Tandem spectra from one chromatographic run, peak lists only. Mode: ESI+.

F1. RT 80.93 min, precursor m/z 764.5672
184.098 46%; 185.083 11%; 186.090 11%;
378.303 27%; 493.566 12%; 521.690 13%;
577.650 12%; 623.644 100%; 705.436 34%;
746.765 31%

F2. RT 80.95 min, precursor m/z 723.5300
249.310 12%; 359.426 6%; 364.357 16%;
365.225 14%; 577.661 7%; 599.562 100%;
625.661 8%; 664.530 21%; 705.620 20%;
706.529 22%

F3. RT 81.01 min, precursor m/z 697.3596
305.348 30%; 311.300 47%; 323.340 73%;
339.950 50%; 560.306 15%; 573.615 44%;
599.576 37%; 678.438 10%; 679.629 79%;
680.492 100%

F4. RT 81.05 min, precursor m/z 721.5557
184.064 84%; 185.020 22%; 580.575 9%;
595.435 100%; 596.409 18%; 597.622 47%;
606.384 52%; 661.563 54%; 665.365 13%;
704.390 77%

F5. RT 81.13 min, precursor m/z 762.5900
184.021 100%; 185.011 19%; 186.077 7%;
361.302 2%; 385.303 3%; 504.027 2%;
577.558 18%; 621.587 7%; 744.766 4%

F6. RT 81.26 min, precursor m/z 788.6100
184.030 100%; 184.968 5%; 603.613 20%;
647.599 6%; 729.647 6%; 745.599 3%;
771.675 6%

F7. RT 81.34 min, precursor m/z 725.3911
333.400 7%; 351.278 37%; 361.367 18%;
362.311 22%; 364.223 57%; 365.244 48%;
601.474 7%; 666.520 100%; 707.491 20%;
708.460 14%

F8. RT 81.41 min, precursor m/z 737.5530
263.240 100%; 475.396 28%; 519.246 17%;
591.612 16%; 613.625 11%; 663.572 31%;
664.531 10%; 677.478 15%; 681.490 11%;
720.614 26%

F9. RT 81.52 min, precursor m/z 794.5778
184.024 55%; 495.593 15%; 521.505 33%;
523.481 43%; 535.561 16%; 537.728 11%;
549.546 28%; 551.660 16%; 653.585 100%;
735.645 29%

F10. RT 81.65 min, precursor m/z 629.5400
189.130 4%; 271.184 9%; 289.285 8%;
327.357 5%; 341.286 100%; 342.286 50%;
343.304 27%; 345.300 30%; 346.316 4%;
611.588 4%

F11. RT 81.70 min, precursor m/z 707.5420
184.116 100%; 185.134 14%; 405.406 6%;
561.607 7%; 581.707 4%; 592.343 7%;
595.510 7%; 606.625 5%; 689.571 9%;
690.479 6%

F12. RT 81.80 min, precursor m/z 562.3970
228.091 10%; 251.076 14%; 279.249 16%;
298.145 17%; 475.318 41%; 526.807 19%;
544.468 100%; 545.404 52%; 546.083 11%;
554.355 21%

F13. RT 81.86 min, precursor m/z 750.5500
359.295 8%; 361.255 22%; 364.245 100%;
387.306 39%; 390.324 100%; 392.362 26%;
609.596 8%; 626.725 5%; 707.527 5%;
732.597 40%

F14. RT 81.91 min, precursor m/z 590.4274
177.112 3%; 266.163 3%; 331.235 3%;
340.301 3%; 351.385 3%; 530.426 7%;
531.453 4%; 572.501 14%; 573.417 100%;
582.597 4%

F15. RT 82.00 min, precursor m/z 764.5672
184.084 21%; 378.389 19%; 387.287 5%;
493.544 8%; 579.495 13%; 623.570 100%;
666.480 5%; 705.497 22%; 746.755 5%;
747.616 5%

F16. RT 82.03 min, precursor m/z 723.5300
364.450 6%; 365.232 7%; 577.566 9%;
597.417 20%; 599.541 100%; 600.399 9%;
625.590 12%; 664.553 17%; 705.661 19%;
706.607 21%

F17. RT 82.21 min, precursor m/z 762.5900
184.014 100%; 185.096 20%; 186.037 13%;
378.330 4%; 385.327 3%; 577.624 21%;
621.554 12%; 744.940 7%

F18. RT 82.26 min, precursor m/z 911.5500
282.966 34%; 285.066 3%; 627.592 4%;
629.578 19%; 649.693 7%; 650.598 12%;
651.593 100%; 652.357 4%; 669.613 5%;
893.818 3%

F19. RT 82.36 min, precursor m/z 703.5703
183.983 100%; 339.360 3%; 340.316 9%;
364.261 14%; 365.328 11%; 463.294 2%;
605.425 4%; 685.632 34%; 695.126 5%;
695.797 2%

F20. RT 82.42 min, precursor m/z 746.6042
183.994 90%; 185.183 2%; 465.194 2%;
604.764 3%; 605.586 100%; 606.635 4%;
649.645 3%; 703.514 26%; 704.633 6%;
728.622 5%

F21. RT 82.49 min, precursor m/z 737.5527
185.120 18%; 263.248 100%; 301.179 17%;
475.414 27%; 564.797 17%; 601.680 17%;
611.359 17%; 663.579 37%; 719.821 86%;
720.629 22%

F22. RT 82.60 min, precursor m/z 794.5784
184.002 84%; 495.452 16%; 521.546 35%;
523.500 70%; 535.465 15%; 549.595 40%;
653.595 100%; 735.553 41%; 776.600 13%;
777.644 12%

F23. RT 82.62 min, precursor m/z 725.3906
333.327 12%; 351.368 39%; 362.317 28%;
364.309 96%; 365.356 57%; 627.750 10%;
666.580 100%; 682.716 12%; 707.531 35%;
708.469 27%

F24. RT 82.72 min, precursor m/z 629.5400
267.285 6%; 271.228 8%; 289.324 8%;
341.305 100%; 342.291 45%; 343.320 24%;
345.271 31%; 555.546 5%; 573.548 4%;
612.590 4%

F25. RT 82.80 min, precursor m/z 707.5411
184.062 100%; 185.019 17%; 394.468 3%;
468.465 3%; 580.416 5%; 581.421 4%;
583.689 4%; 592.560 10%; 647.522 4%;
689.827 14%

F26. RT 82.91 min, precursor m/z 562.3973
252.293 21%; 266.154 16%; 457.355 19%;
504.998 17%; 517.447 24%; 527.430 56%;
544.065 38%; 544.869 100%; 545.572 54%;
554.518 22%

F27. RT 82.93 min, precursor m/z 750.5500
359.243 13%; 361.312 22%; 364.218 100%;
387.323 48%; 390.283 92%; 392.414 24%;
609.467 11%; 626.697 9%; 732.510 37%;
733.469 8%

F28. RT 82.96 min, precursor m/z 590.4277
177.195 3%; 255.210 3%; 291.264 3%;
308.311 4%; 506.127 3%; 530.240 3%;
554.476 3%; 572.508 15%; 573.422 100%;
581.962 3%

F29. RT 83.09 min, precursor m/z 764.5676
378.335 31%; 387.360 11%; 521.604 21%;
605.661 8%; 613.581 8%; 623.595 100%;
663.561 13%; 705.614 34%; 730.684 12%;
746.860 15%

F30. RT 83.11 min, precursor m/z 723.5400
360.261 8%; 364.306 20%; 365.315 10%;
577.572 9%; 597.471 12%; 599.597 100%;
625.673 9%; 664.511 15%; 705.609 16%;
706.646 13%

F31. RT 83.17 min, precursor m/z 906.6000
283.077 11%; 577.542 13%; 579.708 16%;
604.836 27%; 605.710 100%; 606.716 19%;
607.690 56%; 633.777 13%; 821.601 53%;
889.906 24%

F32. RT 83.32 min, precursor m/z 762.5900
184.032 100%; 185.079 23%; 186.030 7%;
378.322 4%; 475.326 3%; 545.671 2%;
577.542 13%; 621.636 4%; 720.730 5%;
744.911 3%

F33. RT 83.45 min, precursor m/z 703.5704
184.016 100%; 184.919 3%; 340.279 2%;
364.335 4%; 365.345 7%; 392.275 2%;
463.416 3%; 685.690 17%; 686.543 2%;
695.135 5%

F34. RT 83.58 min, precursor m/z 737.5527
263.290 100%; 475.572 19%; 519.434 11%;
565.548 10%; 604.931 16%; 613.526 33%;
663.517 35%; 677.621 23%; 719.717 35%;
720.865 14%

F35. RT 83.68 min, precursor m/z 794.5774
184.016 61%; 495.323 37%; 521.462 42%;
523.497 77%; 535.622 22%; 537.568 19%;
549.530 32%; 653.577 100%; 735.670 54%;
777.555 10%

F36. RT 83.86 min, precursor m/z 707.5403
184.003 100%; 185.057 30%; 451.451 5%;
561.504 8%; 581.432 13%; 583.547 4%;
591.185 5%; 592.525 8%; 689.491 16%;
690.400 6%

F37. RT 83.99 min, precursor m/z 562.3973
294.318 20%; 307.359 13%; 342.102 14%;
403.391 14%; 472.244 17%; 506.104 19%;
526.578 26%; 544.461 64%; 545.415 100%;
553.995 15%

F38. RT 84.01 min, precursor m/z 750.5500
361.234 23%; 364.213 100%; 365.203 8%;
387.272 43%; 390.253 85%; 392.330 32%;
609.552 14%; 626.610 6%; 707.741 5%;
732.589 36%

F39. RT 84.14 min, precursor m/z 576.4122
163.167 44%; 265.279 51%; 314.189 40%;
322.375 60%; 469.269 51%; 517.326 42%;
518.501 53%; 558.495 72%; 559.665 100%;
567.463 45%

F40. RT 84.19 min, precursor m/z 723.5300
360.296 11%; 364.352 20%; 577.711 11%;
597.230 10%; 599.510 100%; 625.687 10%;
664.517 24%; 680.602 10%; 706.566 22%;
723.540 26%

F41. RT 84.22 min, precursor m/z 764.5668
184.052 15%; 378.345 25%; 493.514 17%;
521.552 28%; 623.564 100%; 705.534 29%;
729.767 11%; 746.553 11%; 747.516 11%;
756.736 12%

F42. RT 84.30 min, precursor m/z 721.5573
184.055 61%; 185.056 12%; 469.145 11%;
595.458 98%; 597.614 32%; 606.453 100%;
644.344 6%; 661.574 49%; 703.745 10%;
704.624 47%

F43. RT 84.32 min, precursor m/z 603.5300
247.284 11%; 263.232 11%; 265.194 69%;
267.242 7%; 319.378 12%; 321.310 10%;
339.309 8%; 341.293 19%; 529.662 16%;
603.535 100%

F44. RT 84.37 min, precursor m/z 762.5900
184.012 100%; 185.129 25%; 186.160 7%;
378.429 6%; 506.406 7%; 573.420 4%;
577.630 26%; 621.522 6%; 727.659 4%;
745.523 3%

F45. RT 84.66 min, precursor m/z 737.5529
184.098 15%; 263.332 100%; 301.326 13%;
427.841 12%; 601.554 13%; 611.624 10%;
613.538 17%; 625.598 13%; 663.534 30%;
679.774 14%

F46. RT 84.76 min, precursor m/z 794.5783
184.069 55%; 457.244 16%; 459.262 15%;
521.545 33%; 523.496 62%; 537.519 14%;
549.570 34%; 653.583 100%; 735.572 56%;
777.594 22%

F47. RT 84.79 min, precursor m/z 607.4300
137.154 4%; 265.257 11%; 266.295 12%;
267.296 13%; 321.327 4%; 322.358 5%;
495.421 5%; 551.419 100%; 589.604 5%;
598.790 7%

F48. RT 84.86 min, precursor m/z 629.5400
145.102 3%; 175.128 3%; 203.243 6%;
267.314 6%; 271.276 11%; 289.284 7%;
341.279 100%; 342.295 42%; 343.359 22%;
345.344 27%

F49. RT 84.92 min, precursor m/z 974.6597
591.536 19%; 627.430 65%; 629.602 30%;
655.691 100%; 669.546 19%; 673.536 36%;
843.681 45%; 889.644 34%; 956.640 84%;
958.348 20%

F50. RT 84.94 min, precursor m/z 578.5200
239.142 40%; 240.228 61%; 247.267 20%;
265.309 83%; 266.284 100%; 321.336 20%;
322.299 50%; 560.534 36%; 561.471 32%;
569.956 24%

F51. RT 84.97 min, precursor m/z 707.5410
184.022 100%; 185.083 22%; 497.527 4%;
561.713 9%; 581.485 10%; 583.490 9%;
587.386 5%; 592.472 6%; 689.569 17%;
690.615 7%

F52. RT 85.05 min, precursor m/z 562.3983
252.170 36%; 401.359 32%; 415.252 23%;
426.097 54%; 427.082 34%; 476.122 40%;
502.355 24%; 526.447 37%; 544.627 51%;
545.348 100%

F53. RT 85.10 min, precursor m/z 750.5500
359.303 5%; 361.290 19%; 364.270 91%;
387.365 50%; 390.335 100%; 392.400 32%;
609.589 16%; 707.658 6%; 732.561 57%;
733.845 6%

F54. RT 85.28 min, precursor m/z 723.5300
249.273 10%; 364.372 8%; 577.632 8%;
597.332 7%; 599.619 100%; 625.502 6%;
664.557 12%; 705.549 10%; 706.606 12%;
714.683 6%

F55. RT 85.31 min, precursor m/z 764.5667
184.009 34%; 185.148 18%; 378.302 20%;
493.554 27%; 521.497 16%; 579.625 24%;
623.530 100%; 663.632 11%; 746.828 33%;
747.666 21%

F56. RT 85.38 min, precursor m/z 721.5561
184.065 51%; 184.911 9%; 592.562 18%;
595.397 100%; 596.420 9%; 597.634 19%;
606.490 76%; 661.642 15%; 703.766 13%;
704.578 51%

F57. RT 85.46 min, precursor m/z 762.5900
184.012 100%; 185.063 25%; 186.067 12%;
378.284 3%; 385.241 4%; 524.679 2%;
577.600 25%; 719.614 3%; 745.691 3%

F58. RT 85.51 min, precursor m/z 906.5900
605.654 100%; 606.628 23%; 607.681 31%;
633.707 17%; 646.481 27%; 770.741 18%;
821.535 55%; 847.955 16%; 888.858 14%;
889.750 48%

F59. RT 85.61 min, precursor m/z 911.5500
282.962 28%; 283.962 2%; 627.636 3%;
629.577 18%; 649.561 3%; 650.563 7%;
651.578 100%; 669.623 5%

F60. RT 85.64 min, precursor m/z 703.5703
184.030 100%; 184.849 3%; 340.368 3%;
364.328 11%; 365.333 8%; 605.488 4%;
673.096 2%; 685.661 19%; 695.352 5%

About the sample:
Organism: Homo sapiens
Instrument: LTQ Orbitrap Velos
Preparation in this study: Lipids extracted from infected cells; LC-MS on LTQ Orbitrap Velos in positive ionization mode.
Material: cells
Method: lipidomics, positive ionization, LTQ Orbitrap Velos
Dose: MOI 5
Time: 24 h post-infection
Strain: 2B4
Treatment: mock infection
Study: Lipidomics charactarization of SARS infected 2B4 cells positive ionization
